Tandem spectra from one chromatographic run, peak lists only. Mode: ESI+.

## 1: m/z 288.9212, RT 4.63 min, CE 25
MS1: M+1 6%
90.977:100 220.934:57

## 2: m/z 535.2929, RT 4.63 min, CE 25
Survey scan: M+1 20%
80.948:11 90.977:23 194.936:6 220.935:7 222.991:13 241.001:16 262.922:36 268.960:11 269.961:5 286.970:5 288.922:6 299.061:17 301.142:6 301.854:7 317.107:10 330.845:17 330.909:8 335.116:97 353.127:100 358.133:10 363.111:9 376.143:14 381.123:8 381.801:5 413.265:73 415.272:10 475.234:27 493.245:10

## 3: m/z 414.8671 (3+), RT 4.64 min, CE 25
80.948:8 90.977:11 119.086:35 171.005:10 189.015:9 190.019:11 220.934:18 278.893:17 288.922:21 301.140:16 302.144:69 303.146:100 456.298:27

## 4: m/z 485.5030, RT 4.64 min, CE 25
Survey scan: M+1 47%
228.232:5 256.263:100 284.294:5 485.503:26

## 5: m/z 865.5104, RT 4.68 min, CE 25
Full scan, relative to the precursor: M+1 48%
222.991:10 241.002:12 317.105:9 335.116:87 353.126:100 358.131:11 363.111:16 376.143:8 377.161:5 381.120:11 413.264:4 475.236:68 493.247:17 516.261:11 535.294:5

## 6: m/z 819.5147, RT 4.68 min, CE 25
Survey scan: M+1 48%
108.849:10 159.878:11 177.121:11 184.073:27 301.800:19 413.267:57 414.272:13 429.239:100

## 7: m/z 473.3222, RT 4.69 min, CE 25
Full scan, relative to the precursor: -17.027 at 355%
80.948:8 82.945:9 90.977:23 116.053:6 172.116:8 200.951:5 205.985:18 214.008:9 220.936:4 282.903:5 301.141:9 355.871:18 361.192:28 413.265:100 417.261:15

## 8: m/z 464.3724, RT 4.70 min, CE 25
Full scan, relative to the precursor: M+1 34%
80.948:26 82.010:22 90.977:100 125.000:35 220.934:56 282.905:48 363.789:44 381.799:62

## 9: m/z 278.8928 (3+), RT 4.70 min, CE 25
80.948:7 149.023:100 167.033:18

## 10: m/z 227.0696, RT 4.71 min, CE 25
84.960:17 90.977:100 125.986:8 143.997:14 158.964:16 163.027:5

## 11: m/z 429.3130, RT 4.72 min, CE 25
81.061:14 112.039:17 178.797:16 261.195:16 268.299:22 304.146:15 326.297:51 338.337:16 391.952:16 429.314:100

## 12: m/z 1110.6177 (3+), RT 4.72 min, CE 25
86.097:13 120.081:8 159.092:22 214.384:5 214.403:7 226.951:6 586.309:100 587.312:28 672.376:5 699.395:24 700.391:8 707.399:11 707.904:8 770.429:13 771.432:7 780.935:6 866.488:7 871.482:13 872.476:9 895.466:8 912.493:8 958.503:16 959.516:13 1057.580:9 1058.582:6 1299.726:6 2252.324:6 2295.362:5

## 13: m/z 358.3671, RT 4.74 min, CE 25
80.948:1 90.977:6 161.019:1 164.920:1 168.964:1 197.011:1 205.111:1 220.934:2 221.938:2 222.934:1 222.990:2 241.001:3 289.924:1 290.008:1 290.977:1 298.876:2 309.138:2 330.895:1 335.115:2 339.901:1 353.125:5 358.367:100

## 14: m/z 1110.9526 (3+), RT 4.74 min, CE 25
86.097:28 120.081:12 124.608:8 159.091:32 175.118:9 188.754:6 256.593:7 301.849:13 354.283:7 413.263:9 453.776:8 586.307:100 587.311:52 672.390:10 699.393:23 700.387:15 707.898:10 770.425:15 771.426:11 781.428:10 837.971:10 838.466:8 871.479:11 959.506:21 960.510:9 1057.565:12 1058.562:9

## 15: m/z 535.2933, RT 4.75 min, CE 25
80.948:5 90.977:18 167.055:4 215.230:5 222.991:15 241.001:16 262.922:26 268.959:8 268.993:4 269.960:4 286.969:5 299.061:14 301.141:7 317.109:10 330.844:14 330.909:6 335.116:83 353.126:100 358.133:12 363.110:10 376.143:5 377.163:6 381.122:7 395.174:5 413.265:72 415.272:9 475.236:31 493.245:8

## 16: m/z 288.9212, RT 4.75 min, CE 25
90.977:100 220.934:57

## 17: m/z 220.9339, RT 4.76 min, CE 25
90.977:100

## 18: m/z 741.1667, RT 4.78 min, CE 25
80.948:9 85.102:9 90.977:72 220.935:29 282.905:100 300.916:24 350.891:93 413.266:78 467.409:25 468.815:11 495.442:22 523.472:12 551.505:10

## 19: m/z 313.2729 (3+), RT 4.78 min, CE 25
81.070:3 83.086:3 85.102:3 90.977:6 95.086:6 96.922:2 97.101:3 109.102:3 121.101:2 123.117:2 137.133:1 164.919:4 215.741:1 217.195:2 235.206:2 239.237:2 248.900:6 253.217:3 256.265:1 257.242:2 257.271:5 266.910:3 271.226:14 272.876:1 277.215:1 295.227:2 296.230:1 313.274:100

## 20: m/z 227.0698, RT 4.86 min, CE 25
84.960:20 90.977:100 125.986:9 143.997:15 158.964:17 163.027:5

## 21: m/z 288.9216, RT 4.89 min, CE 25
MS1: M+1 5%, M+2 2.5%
90.977:100 220.934:60

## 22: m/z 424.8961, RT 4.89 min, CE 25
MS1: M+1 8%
90.977:48 220.934:100 288.921:63

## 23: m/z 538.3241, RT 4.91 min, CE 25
80.948:2 90.977:4 104.107:55 167.979:31 184.073:6 220.935:3 288.921:4 301.058:3 362.868:2 477.270:9 495.281:7 538.323:100

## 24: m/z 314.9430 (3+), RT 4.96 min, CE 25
77.359:4 80.948:9 90.977:20 121.101:5 139.112:17 164.920:9 167.106:4 178.957:5 184.889:8 185.117:9 203.127:71 206.910:6 224.922:5 232.890:12 246.861:14 246.946:10 250.900:68 259.190:39 264.870:9 268.911:100 273.917:11 280.234:16 286.922:9 287.886:5 291.928:13 298.246:19 310.960:5

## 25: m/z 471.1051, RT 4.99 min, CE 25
80.948:7 90.977:24 116.053:14 165.888:2 172.115:28 194.935:3 220.934:26 252.879:2 262.922:5 282.904:4 286.034:7 288.921:18 294.881:8 334.913:6 362.868:6 402.814:3 458.537:2 471.105:100

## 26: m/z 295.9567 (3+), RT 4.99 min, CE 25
80.948:7 90.977:100 228.036:5 278.218:9 279.232:5

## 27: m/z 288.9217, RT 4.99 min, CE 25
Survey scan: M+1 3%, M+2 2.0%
90.977:100 220.934:59

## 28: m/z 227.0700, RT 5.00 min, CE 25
84.960:18 90.977:100 125.986:9 143.997:14 158.964:17 163.027:4

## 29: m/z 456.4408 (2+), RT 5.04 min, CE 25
76.574:2 79.771:2 80.948:2 85.954:2 90.977:9 92.201:2 93.323:1 119.818:2 130.481:1 137.181:1 200.200:17 237.950:2 262.922:6 282.905:4 283.262:11 301.857:2 308.916:2 320.880:5 415.273:3 456.441:100

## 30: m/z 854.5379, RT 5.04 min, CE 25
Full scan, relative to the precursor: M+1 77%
184.073:100 222.088:7

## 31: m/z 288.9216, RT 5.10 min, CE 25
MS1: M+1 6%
90.977:100 220.934:60

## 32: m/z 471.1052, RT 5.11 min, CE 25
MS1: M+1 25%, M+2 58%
80.948:3 90.977:12 116.053:12 120.044:1 128.143:4 172.115:26 178.143:1 220.934:14 261.895:1 262.923:4 282.905:2 284.019:2 284.968:1 286.035:6 288.922:9 294.880:7 334.913:4 362.868:4 471.105:100

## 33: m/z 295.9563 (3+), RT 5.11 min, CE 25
80.948:7 90.977:100 214.719:4 228.038:6 278.218:6 279.230:5

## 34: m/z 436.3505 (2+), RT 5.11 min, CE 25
80.948:5 90.977:46 96.922:5 149.023:42 150.027:5 167.034:17 214.084:9 220.934:100 288.921:94 300.894:7 436.347:8

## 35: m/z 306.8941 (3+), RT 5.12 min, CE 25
90.977:100 158.964:9 216.898:8 238.907:19 260.888:8 289.179:5

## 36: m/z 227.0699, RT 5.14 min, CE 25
84.960:19 90.977:100 125.986:10 143.997:15 158.964:16 163.027:5

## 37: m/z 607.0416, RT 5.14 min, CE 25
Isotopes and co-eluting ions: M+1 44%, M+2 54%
80.948:7 90.977:12 91.054:47 196.112:45 211.959:80 214.182:6 217.928:5 220.934:10 229.970:9 252.984:7 262.922:6 276.046:9 288.921:15 308.983:7 335.993:39 350.892:5 354.003:4 377.022:5 383.140:6 439.203:33 470.821:7 495.265:100 539.326:5 551.328:48 607.042:54

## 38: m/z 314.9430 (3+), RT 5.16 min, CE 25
80.948:9 81.070:4 90.977:20 121.101:10 139.112:15 149.096:4 164.919:7 167.107:5 178.957:6 184.889:13 185.118:9 203.128:73 206.911:6 214.963:7 224.921:9 232.891:12 246.860:13 246.946:12 250.901:67 259.190:41 264.871:14 268.911:100 273.917:13 280.234:20 286.923:12 291.926:15 298.245:17 310.960:6

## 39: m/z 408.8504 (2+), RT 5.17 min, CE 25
80.948:100 90.977:49 107.967:9 158.964:13 172.114:6 195.123:10 204.956:7 216.127:6 220.935:11 226.951:6 232.910:6 272.874:5 272.943:12 278.892:13 282.904:23 340.864:32 350.892:17

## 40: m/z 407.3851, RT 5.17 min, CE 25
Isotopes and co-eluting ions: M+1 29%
90.977:2 149.023:2 214.156:1 220.935:1 301.812:1 351.323:1 361.325:1 407.385:100

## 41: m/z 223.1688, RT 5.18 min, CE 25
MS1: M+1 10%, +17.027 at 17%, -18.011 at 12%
81.070:18 83.086:9 90.977:17 93.070:11 95.049:9 95.086:21 97.008:17 97.065:11 99.081:13 107.086:12 109.102:14 119.085:9 121.065:8 121.101:23 127.111:9 135.080:15 141.959:8 147.117:10 155.143:10 163.148:12 164.920:15 182.902:10 187.148:26 200.972:16 205.123:10 205.158:30 216.019:9 223.167:100

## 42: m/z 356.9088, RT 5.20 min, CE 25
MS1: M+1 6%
90.977:59 220.934:100 288.921:43

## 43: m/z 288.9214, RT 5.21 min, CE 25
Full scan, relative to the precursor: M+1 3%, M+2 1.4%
90.977:100 220.934:60

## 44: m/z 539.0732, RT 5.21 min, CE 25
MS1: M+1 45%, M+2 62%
90.977:3 91.055:21 116.053:17 172.115:80 196.112:76 211.959:6 220.934:5 286.035:30 288.920:4 298.988:4 309.051:4 390.043:9 539.073:100

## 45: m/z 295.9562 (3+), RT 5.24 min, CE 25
80.948:8 90.977:100 228.037:6 278.219:6 279.230:5

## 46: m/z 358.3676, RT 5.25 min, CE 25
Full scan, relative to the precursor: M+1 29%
77.034:1 80.948:1 82.945:1 90.977:6 95.086:1 161.018:1 168.963:1 220.933:3 221.937:1 225.739:1 289.925:1 298.877:4 298.911:1 301.851:1 330.896:1 340.358:1 358.367:100

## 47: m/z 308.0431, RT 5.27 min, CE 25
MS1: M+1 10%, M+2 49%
90.977:20 170.100:8 202.071:9 204.087:55 284.019:14 285.027:100 308.043:32

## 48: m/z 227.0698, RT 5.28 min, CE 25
84.960:18 90.977:100 125.986:9 143.997:14 158.964:17 163.027:4

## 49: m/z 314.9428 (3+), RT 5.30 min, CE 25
80.948:10 90.977:20 98.919:5 121.101:10 129.054:4 139.111:19 164.921:11 184.889:11 185.117:10 188.901:4 203.127:86 216.891:7 224.922:12 232.890:12 246.858:18 246.945:16 250.900:69 259.190:44 264.870:15 268.911:100 268.943:6 273.918:14 280.234:17 286.921:6 291.928:11 298.246:17 310.956:8 321.977:4

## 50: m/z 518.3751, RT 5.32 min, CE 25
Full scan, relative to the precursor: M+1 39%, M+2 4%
90.977:5 361.192:78 382.849:4 417.254:100 473.317:90

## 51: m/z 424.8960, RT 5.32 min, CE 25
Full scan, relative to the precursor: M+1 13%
80.948:4 90.977:57 220.934:100 288.921:77 356.847:4

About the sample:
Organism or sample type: Homo sapiens
Mass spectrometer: ABI Sciex 6600 TripleTOF
Run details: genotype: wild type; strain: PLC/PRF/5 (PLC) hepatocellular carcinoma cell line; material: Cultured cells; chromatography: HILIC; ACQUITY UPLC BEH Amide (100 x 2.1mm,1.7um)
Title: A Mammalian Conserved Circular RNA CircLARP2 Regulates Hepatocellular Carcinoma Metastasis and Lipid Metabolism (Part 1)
